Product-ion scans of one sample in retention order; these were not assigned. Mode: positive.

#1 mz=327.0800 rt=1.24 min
89.060 4
134.047 24
149.071 12
247.119 100

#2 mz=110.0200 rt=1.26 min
56.965 10
77.999 6
79.018 15
87.004 100
88.023 11
96.009 13

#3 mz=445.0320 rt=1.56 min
70.065 17
134.060 34
178.050 13
205.989 6
224.001 12
229.155 5
267.989 23
359.033 5
382.026 4
383.033 100
384.034 11
401.046 5
427.025 24
445.032 56

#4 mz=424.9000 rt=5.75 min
90.977 100
220.935 71
288.921 32

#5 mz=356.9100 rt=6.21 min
90.977 100
220.935 55
288.921 19

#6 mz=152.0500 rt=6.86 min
58.066 13
59.073 18
78.999 8
87.004 6
88.004 100
89.002 17
97.010 70
98.007 14
100.014 21
100.024 6
109.019 4
111.020 22
111.968 5
115.964 27
128.019 6
133.975 18
138.980 12
152.047 58

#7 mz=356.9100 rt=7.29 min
90.977 100
220.935 64
288.921 22

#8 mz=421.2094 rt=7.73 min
58.898 2
80.948 9
90.977 5
124.938 13
139.893 2
158.964 3
171.138 24
216.923 3
268.848 2
270.160 2
270.190 3
317.921 2
346.153 2
421.209 100

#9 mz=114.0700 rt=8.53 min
55.017 2
56.050 4
58.066 6
59.061 5
69.045 4
69.070 3
70.066 4
72.081 4
73.076 4
86.071 5
90.001 6
111.961 3
114.066 100

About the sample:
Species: Homo sapiens
Mass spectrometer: Q Exactive
Preparation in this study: Stool (about 30 mg) extracted; C18 reversed-phase LC-MS/MS, positive mode, Q Exactive; 5 µL injection.
Material: feces
Clinical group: inflammatory bowel disease
Method: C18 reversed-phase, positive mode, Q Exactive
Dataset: SEED - Hyperbaric
Tags: stool
Accession: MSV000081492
